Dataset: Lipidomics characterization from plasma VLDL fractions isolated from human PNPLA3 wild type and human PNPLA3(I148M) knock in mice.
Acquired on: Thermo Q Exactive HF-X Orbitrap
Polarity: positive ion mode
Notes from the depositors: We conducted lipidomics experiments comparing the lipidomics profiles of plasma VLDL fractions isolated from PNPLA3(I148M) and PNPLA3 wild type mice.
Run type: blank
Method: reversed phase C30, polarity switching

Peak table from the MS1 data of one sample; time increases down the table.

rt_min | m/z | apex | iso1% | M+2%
8.10 | 419.341 | 1.2e5 | - | -
8.10 | 561.572 | 1.2e5 | - | -
8.12 | 832.240 | 1.4e5 | - | -
8.15 | 762.219 | 1.3e5 | - | -
8.15 | 833.241 | 1.2e5 | - | -
8.16 | 458.339 | 1.3e5 | - | -
8.16 | 323.146 | 1.2e5 | - | -
8.18 | 1453.855 | 4.2e5 | - | -
8.18 | 229.105 | 1.2e5 | - | -
8.19 | 1090.894 | 1.7e5 | - | -
8.21 | 732.664 | 1.6e5 | - | -
8.21 | 209.165 | 1.3e5 | - | -
8.22 | 287.146 | 1.5e5 | - | -
8.24 | 612.163 | 2.1e5 | - | -
8.24 | 302.233 | 1.3e5 | - | -
8.25 | 1454.522 | 2.2e5 | - | -
8.25 | 761.672 | 1.7e5 | - | -
8.25 | 496.385 | 1.3e5 | - | -
8.25 | 817.717 | 1.2e5 | - | -
8.25 | 227.100 | 1.2e5 | - | -
8.27 | 269.210 | 1.3e5 | - | -
8.27 | 220.934 | 1.3e5 | - | -
8.28 | 1090.142 | 2.9e5 | - | -
8.28 | 361.327 | 1.8e5 | - | -
8.30 | 1452.852 | 2.7e5 | 151 | -
8.30 | 1458.849 | 1.5e5 | - | -
8.31 | 1090.393 | 2.8e5 | - | -
8.31 | 1459.513 | 1.7e5 | 83 | -
8.31 | 323.182 | 1.3e5 | - | -
8.32 | 1453.522 | 4.9e5 | - | -
8.32 | 356.909 | 1.4e5 | - | -
8.34 | 731.661 | 3.2e5 | - | -
8.34 | 1090.894 | 1.6e5 | - | -
8.35 | 1454.189 | 2.9e5 | - | -
8.37 | 751.633 | 4.8e5 | 55 | -
8.38 | 231.135 | 1.2e5 | - | -
8.41 | 710.685 | 1.7e5 | - | -
8.41 | 1458.513 | 1.5e5 | - | -
8.41 | 300.113 | 1.3e5 | - | -
8.43 | 256.154 | 1.4e5 | - | -
8.46 | 1090.644 | 2.0e5 | - | -
8.46 | 1459.182 | 1.5e5 | - | -
8.46 | 226.130 | 1.5e5 | - | -
8.46 | 452.358 | 1.3e5 | - | -
8.46 | 308.243 | 1.2e5 | - | -
8.47 | 1454.521 | 1.5e5 | - | -
8.47 | 791.592 | 1.3e5 | - | -
8.47 | 595.523 | 1.3e5 | - | -
8.47 | 419.342 | 1.2e5 | - | -
8.49 | 709.681 | 3.3e5 | - | -
8.50 | 415.303 | 1.4e5 | - | -
8.50 | 1090.392 | 1.3e5 | - | -
8.52 | 224.012 | 1.9e5 | - | -
8.52 | 256.087 | 1.4e5 | - | -
8.53 | 294.939 | 1.5e5 | - | -
8.55 | 262.237 | 1.3e5 | - | -
8.55 | 458.339 | 1.2e5 | - | -
8.56 | 216.146 | 1.3e5 | - | -
8.56 | 292.014 | 1.2e5 | - | -
8.56 | 697.657 | 1.2e5 | - | -
8.57 | 423.345 | 3.0e5 | - | -
8.59 | 781.188 | 3.2e5 | 63 | 66
8.59 | 797.162 | 1.4e5 | - | -
8.60 | 371.101 | 1.3e5 | - | -
8.63 | 260.135 | 1.2e5 | - | -
8.65 | 204.124 | 1.2e5 | - | -
8.66 | 355.368 | 1.2e5 | - | -
8.68 | 537.501 | 1.2e5 | - | -
8.68 | 710.685 | 1.2e5 | - | -
8.71 | 319.172 | 1.3e5 | - | -
8.75 | 732.665 | 1.4e5 | - | -
8.77 | 227.186 | 1.2e5 | - | -
8.78 | 309.203 | 1.2e5 | - | -
8.84 | 270.156 | 1.3e5 | - | -
8.90 | 820.599 | 1.5e5 | - | -
8.91 | 759.672 | 1.2e5 | - | -
8.91 | 204.134 | 1.2e5 | - | -
8.91 | 419.342 | 1.2e5 | - | -
8.93 | 592.567 | 1.3e5 | - | -
8.93 | 265.238 | 1.3e5 | - | -
8.94 | 266.147 | 1.2e5 | - | -
8.96 | 327.201 | 1.3e5 | - | -
9.00 | 289.162 | 1.3e5 | - | -
9.00 | 365.192 | 1.2e5 | - | -
9.03 | 496.385 | 1.4e5 | - | -
9.06 | 213.171 | 1.2e5 | - | -
9.09 | 681.595 | 1.4e5 | - | -
9.09 | 307.249 | 1.3e5 | - | -
9.11 | 322.186 | 1.5e5 | - | -
9.12 | 291.253 | 1.4e5 | - | -
9.12 | 258.156 | 1.4e5 | - | -
9.13 | 323.146 | 1.3e5 | - | -
9.16 | 279.106 | 1.5e5 | - | -
9.16 | 265.239 | 1.2e5 | - | -
9.19 | 221.176 | 1.3e5 | - | -
9.19 | 226.130 | 1.2e5 | - | -
9.21 | 269.210 | 1.3e5 | - | -
9.22 | 294.227 | 1.8e5 | - | -
9.22 | 537.501 | 1.3e5 | - | -
9.22 | 476.307 | 1.2e5 | - | -
9.25 | 224.150 | 1.5e5 | - | -
9.25 | 313.162 | 1.3e5 | - | -
9.25 | 832.241 | 1.3e5 | - | -
9.27 | 283.187 | 1.2e5 | - | -
9.28 | 231.120 | 1.3e5 | - | -
9.28 | 293.173 | 1.2e5 | - | -
9.28 | 228.146 | 1.2e5 | - | -
9.28 | 370.331 | 1.2e5 | - | -
9.31 | 405.125 | 1.2e5 | - | -
9.36 | 216.159 | 1.3e5 | - | -
9.37 | 489.478 | 1.4e5 | - | -
9.37 | 255.145 | 1.2e5 | - | -
9.39 | 733.550 | 1.3e5 | - | -
9.39 | 296.046 | 1.3e5 | - | -
9.43 | 378.358 | 1.2e5 | - | -
9.44 | 686.180 | 2.2e5 | - | -
9.46 | 521.382 | 3.8e5 | 41 | -
9.46 | 512.504 | 2.5e5 | - | -
9.46 | 687.182 | 1.6e5 | - | -
9.47 | 356.285 | 1.4e5 | - | -
9.49 | 271.176 | 1.2e5 | - | -
9.49 | 265.202 | 1.2e5 | - | -
9.49 | 348.058 | 1.2e5 | - | -
9.53 | 428.410 | 1.3e5 | - | -
9.55 | 239.080 | 1.4e5 | - | -
9.55 | 231.159 | 1.2e5 | - | -
9.56 | 433.365 | 1.4e5 | - | -
9.56 | 786.203 | 1.2e5 | - | -
9.59 | 256.087 | 1.3e5 | - | -
9.59 | 521.486 | 1.2e5 | - | -
9.62 | 582.545 | 1.4e5 | - | -
9.62 | 509.468 | 1.2e5 | - | -
9.64 | 447.345 | 2.1e5 | - | -
9.65 | 466.535 | 4.3e5 | 35 | -
9.65 | 308.243 | 1.2e5 | - | -
9.68 | 283.213 | 1.2e5 | - | -
9.68 | 405.125 | 1.2e5 | - | -
9.75 | 549.517 | 1.2e5 | - | -
9.77 | 513.508 | 1.3e5 | - | -
9.78 | 407.335 | 1.4e5 | - | -
9.78 | 240.153 | 1.2e5 | - | -
9.84 | 855.207 | 2.3e5 | 73 | 75
9.87 | 409.372 | 1.2e5 | - | -
9.92 | 229.105 | 1.2e5 | - | -
9.95 | 546.488 | 1.9e5 | - | -
9.95 | 255.145 | 1.2e5 | - | -
9.96 | 231.135 | 1.4e5 | - | -
9.99 | 211.144 | 1.4e5 | - | -
9.99 | 761.671 | 1.3e5 | - | -
10.00 | 294.939 | 1.2e5 | - | -
10.00 | 323.256 | 1.2e5 | - | -
10.02 | 215.175 | 1.3e5 | - | -
10.02 | 338.217 | 1.2e5 | - | -
10.03 | 226.099 | 1.2e5 | - | -
10.05 | 345.188 | 1.5e5 | - | -
10.05 | 786.685 | 1.3e5 | - | -
10.05 | 268.102 | 1.2e5 | - | -
10.06 | 726.611 | 1.2e5 | - | -
10.09 | 265.091 | 1.3e5 | - | -
10.09 | 262.238 | 1.2e5 | - | -
10.11 | 495.479 | 1.3e5 | - | -
10.11 | 214.180 | 1.2e5 | - | -
10.12 | 323.219 | 1.6e5 | - | -
10.12 | 307.031 | 1.4e5 | - | -
10.14 | 323.145 | 1.3e5 | - | -
10.14 | 496.385 | 1.3e5 | - | -
10.17 | 318.300 | 1.4e5 | - | -
10.17 | 804.605 | 1.3e5 | - | -
10.17 | 296.046 | 1.3e5 | - | -
10.18 | 327.201 | 1.4e5 | - | -
10.18 | 249.146 | 1.3e5 | - | -
10.20 | 313.198 | 1.6e5 | - | -
10.22 | 761.673 | 1.3e5 | - | -
10.24 | 551.241 | 1.3e5 | - | -
10.24 | 647.628 | 1.2e5 | - | -
10.24 | 309.203 | 1.2e5 | - | -
10.24 | 364.305 | 1.2e5 | - | -
10.25 | 674.620 | 4.6e5 | 44 | -
10.25 | 528.499 | 1.8e5 | - | -
10.25 | 266.196 | 1.2e5 | - | -
10.25 | 641.589 | 1.2e5 | - | -
10.25 | 204.124 | 1.2e5 | - | -
10.27 | 309.167 | 1.3e5 | - | -
10.28 | 638.628 | 4.9e5 | 29 | -
10.28 | 681.582 | 3.7e5 | - | -
10.28 | 716.639 | 2.6e5 | - | -
10.28 | 730.653 | 1.4e5 | - | -
10.28 | 307.249 | 1.2e5 | - | -
10.31 | 204.134 | 1.3e5 | - | -
10.31 | 348.058 | 1.3e5 | - | -
10.33 | 746.663 | 2.7e5 | - | -
10.33 | 204.117 | 1.4e5 | - | -
10.33 | 717.556 | 1.3e5 | - | -
10.33 | 203.150 | 1.3e5 | - | -
10.33 | 740.700 | 1.2e5 | - | -
10.34 | 702.648 | 2.4e5 | - | -
10.34 | 695.549 | 1.8e5 | - | -
10.34 | 531.408 | 1.8e5 | - | -
10.34 | 287.147 | 1.5e5 | - | -
10.34 | 313.162 | 1.4e5 | - | -
10.34 | 347.058 | 1.4e5 | - | -
10.34 | 804.604 | 1.2e5 | - | -
10.34 | 295.213 | 1.2e5 | - | -
10.36 | 228.146 | 1.3e5 | - | -
10.36 | 308.243 | 1.2e5 | - | -
10.36 | 699.640 | 1.2e5 | - | -
10.37 | 204.124 | 1.3e5 | - | -
10.40 | 221.176 | 1.4e5 | - | -
10.40 | 408.332 | 1.3e5 | - | -
10.40 | 240.153 | 1.3e5 | - | -
10.42 | 537.501 | 1.3e5 | - | -
10.43 | 740.578 | 1.4e5 | - | -
10.43 | 365.192 | 1.3e5 | - | -
10.43 | 239.080 | 1.3e5 | - | -
10.45 | 226.130 | 1.5e5 | - | -
10.46 | 322.252 | 4.3e5 | - | -
10.46 | 231.135 | 1.3e5 | - | -
10.49 | 489.478 | 1.3e5 | - | -
10.50 | 454.293 | 1.5e5 | - | -
10.50 | 218.211 | 1.3e5 | - | -
10.50 | 222.135 | 1.2e5 | - | -
10.52 | 746.663 | 2.6e5 | - | -
10.52 | 786.685 | 1.4e5 | - | -
10.52 | 323.146 | 1.4e5 | - | -
10.52 | 733.550 | 1.2e5 | - | -
10.53 | 258.156 | 1.4e5 | - | -
10.53 | 211.144 | 1.3e5 | - | -
10.55 | 215.175 | 1.2e5 | - | -
10.61 | 333.188 | 1.5e5 | - | -
10.62 | 294.939 | 1.4e5 | - | -
10.64 | 254.907 | 1.3e5 | - | -
10.67 | 214.180 | 1.4e5 | - | -
10.68 | 759.673 | 1.3e5 | - | -
10.68 | 356.285 | 1.2e5 | - | -
10.70 | 283.213 | 1.5e5 | - | -
10.71 | 245.172 | 1.4e5 | - | -
10.74 | 257.161 | 1.8e5 | - | -
10.75 | 771.673 | 1.7e5 | - | -
10.75 | 345.188 | 1.5e5 | - | -
10.75 | 224.150 | 1.4e5 | - | -
10.75 | 226.099 | 1.3e5 | - | -
10.75 | 229.105 | 1.2e5 | - | -
10.75 | 237.112 | 1.2e5 | - | -
10.75 | 820.600 | 1.2e5 | - | -
10.75 | 265.239 | 1.2e5 | - | -
10.77 | 309.203 | 1.4e5 | - | -
10.77 | 308.243 | 1.3e5 | - | -
10.77 | 216.159 | 1.2e5 | - | -
10.78 | 664.643 | 1.8e5 | - | -
10.78 | 726.610 | 1.3e5 | - | -
10.78 | 252.909 | 1.2e5 | - | -
10.80 | 327.201 | 1.4e5 | - | -
10.80 | 293.209 | 1.3e5 | - | -
10.84 | 519.489 | 1.2e5 | - | -
10.86 | 281.172 | 1.5e5 | - | -
10.86 | 337.234 | 1.4e5 | - | -
10.86 | 454.293 | 1.3e5 | - | -
10.86 | 231.159 | 1.2e5 | - | -
10.87 | 244.165 | 1.6e5 | - | -
10.87 | 224.841 | 1.3e5 | - | -
10.87 | 231.120 | 1.3e5 | - | -
10.89 | 216.159 | 1.4e5 | - | -
10.90 | 266.196 | 1.4e5 | - | -
10.92 | 254.161 | 1.7e5 | - | -
10.92 | 318.300 | 1.4e5 | - | -
10.92 | 407.335 | 1.3e5 | - | -
10.93 | 231.135 | 1.4e5 | - | -
10.93 | 295.213 | 1.2e5 | - | -
10.93 | 447.345 | 1.2e5 | - | -
10.93 | 461.446 | 1.2e5 | - | -
10.96 | 356.909 | 1.7e5 | - | -
10.99 | 255.145 | 1.3e5 | - | -
11.00 | 340.332 | 1.3e5 | - | -
11.02 | 495.479 | 1.6e5 | - | -
11.03 | 270.156 | 1.2e5 | - | -
11.05 | 293.173 | 1.3e5 | - | -
11.06 | 297.122 | 2.0e5 | - | -
11.06 | 270.243 | 1.3e5 | - | -
11.09 | 929.226 | 1.9e5 | 89 | 79
11.11 | 293.270 | 1.2e5 | - | -
11.14 | 255.085 | 2.2e5 | - | -
11.14 | 209.165 | 1.5e5 | - | -
11.15 | 408.332 | 1.6e5 | - | -
11.15 | 216.159 | 1.3e5 | - | -
11.15 | 328.284 | 1.2e5 | - | -
11.17 | 338.217 | 1.3e5 | - | -
11.18 | 354.336 | 4.2e5 | - | -
11.18 | 226.012 | 2.3e5 | - | -
11.18 | 820.599 | 1.9e5 | - | -
11.18 | 671.609 | 1.9e5 | 58 | -
11.18 | 717.555 | 1.9e5 | - | -
11.18 | 496.385 | 1.9e5 | - | -
11.18 | 542.426 | 1.8e5 | - | -
11.18 | 291.253 | 1.7e5 | - | -
11.18 | 452.358 | 1.6e5 | - | -
11.18 | 327.201 | 1.6e5 | - | -
11.18 | 476.307 | 1.5e5 | - | -
11.18 | 791.592 | 1.5e5 | - | -
11.18 | 680.638 | 1.5e5 | - | -
11.18 | 466.376 | 1.4e5 | - | -
11.18 | 523.511 | 1.4e5 | - | -
11.18 | 266.223 | 1.4e5 | - | -
11.18 | 346.055 | 1.3e5 | - | -
11.18 | 398.363 | 1.2e5 | - | -
11.20 | 226.130 | 1.5e5 | - | -
11.20 | 283.188 | 1.5e5 | - | -
11.20 | 240.153 | 1.4e5 | - | -
11.20 | 786.685 | 1.3e5 | - | -
11.21 | 207.085 | 1.7e5 | - | -
11.21 | 265.091 | 1.2e5 | - | -
11.21 | 268.102 | 1.2e5 | - | -
11.21 | 318.300 | 1.2e5 | - | -
11.23 | 323.182 | 1.5e5 | - | -
11.23 | 203.150 | 1.3e5 | - | -
11.23 | 252.909 | 1.2e5 | - | -
11.24 | 251.125 | 1.7e5 | - | -
11.24 | 693.590 | 1.3e5 | - | -
11.24 | 228.146 | 1.2e5 | - | -
11.25 | 385.292 | 1.4e5 | - | -
11.25 | 231.135 | 1.3e5 | - | -
11.25 | 429.319 | 1.2e5 | - | -
11.27 | 208.133 | 1.5e5 | - | -
11.27 | 265.239 | 1.3e5 | - | -
11.27 | 322.186 | 1.3e5 | - | -
11.27 | 293.197 | 1.2e5 | - | -
11.28 | 454.293 | 1.3e5 | - | -
11.30 | 549.413 | 2.2e5 | - | -
11.30 | 730.654 | 1.6e5 | - | -
11.30 | 266.147 | 1.5e5 | - | -
11.30 | 307.249 | 1.3e5 | - | -
11.33 | 216.146 | 1.3e5 | - | -
11.34 | 210.179 | 1.7e5 | - | -
11.34 | 204.159 | 1.5e5 | - | -
11.34 | 407.335 | 1.2e5 | - | -
11.36 | 512.301 | 1.2e5 | - | -
11.36 | 277.202 | 1.2e5 | - | -
11.37 | 339.139 | 1.8e5 | - | -
11.40 | 279.106 | 1.7e5 | - | -
11.40 | 323.145 | 1.4e5 | - | -
11.40 | 633.630 | 1.3e5 | - | -
11.42 | 237.096 | 2.2e5 | - | -
11.42 | 551.241 | 1.2e5 | - | -
11.42 | 309.167 | 1.2e5 | - | -
11.42 | 786.685 | 1.2e5 | - | -
11.43 | 309.130 | 1.4e5 | - | -
11.45 | 245.172 | 1.6e5 | - | -
11.45 | 204.134 | 1.4e5 | - | -
11.48 | 293.173 | 1.5e5 | - | -
11.48 | 295.213 | 1.3e5 | - | -
11.48 | 347.058 | 1.3e5 | - | -
11.49 | 431.385 | 1.4e5 | - | -
11.49 | 681.593 | 1.4e5 | - | -
11.49 | 231.120 | 1.4e5 | - | -
11.49 | 213.171 | 1.3e5 | - | -
11.49 | 225.196 | 1.3e5 | - | -
11.49 | 307.031 | 1.2e5 | - | -
11.50 | 673.529 | 1.5e5 | - | -
11.50 | 216.159 | 1.2e5 | - | -
11.52 | 540.536 | 2.7e5 | 49 | -
11.52 | 761.671 | 1.7e5 | - | -
11.52 | 733.551 | 1.6e5 | - | -
11.52 | 255.075 | 1.6e5 | - | -
11.52 | 519.489 | 1.3e5 | - | -
11.52 | 283.213 | 1.3e5 | - | -
11.55 | 268.102 | 1.3e5 | - | -
11.56 | 297.167 | 1.6e5 | - | -
11.56 | 832.240 | 1.2e5 | - | -
11.56 | 265.091 | 1.2e5 | - | -
11.59 | 356.909 | 1.6e5 | - | -
11.61 | 225.196 | 1.2e5 | - | -
11.64 | 241.129 | 1.7e5 | - | -
11.64 | 340.332 | 1.4e5 | - | -
11.64 | 339.214 | 1.3e5 | - | -
11.65 | 281.122 | 2.1e5 | - | -
11.65 | 786.684 | 1.5e5 | - | -
11.65 | 309.167 | 1.4e5 | - | -
11.65 | 381.149 | 1.2e5 | - | -
11.68 | 229.105 | 1.2e5 | - | -
11.70 | 270.243 | 1.7e5 | - | -
11.70 | 726.611 | 1.6e5 | - | -
11.70 | 405.125 | 1.4e5 | - | -
11.70 | 751.632 | 1.4e5 | - | -
11.70 | 338.217 | 1.3e5 | - | -
11.71 | 409.198 | 1.4e5 | - | -
11.71 | 215.175 | 1.3e5 | - | -
11.74 | 239.080 | 1.8e5 | - | -
11.74 | 269.210 | 1.3e5 | - | -
11.74 | 307.249 | 1.3e5 | - | -
11.74 | 231.135 | 1.3e5 | - | -
11.74 | 260.135 | 1.2e5 | - | -
11.77 | 537.501 | 1.5e5 | - | -
11.77 | 287.182 | 1.2e5 | - | -
11.77 | 322.253 | 1.2e5 | - | -
11.80 | 244.140 | 1.5e5 | - | -
11.80 | 283.188 | 1.3e5 | - | -
11.81 | 640.586 | 1.7e5 | - | -
11.83 | 294.939 | 1.4e5 | - | -
11.83 | 576.515 | 1.3e5 | - | -
11.83 | 271.169 | 1.2e5 | - | -
11.84 | 311.183 | 1.7e5 | - | -
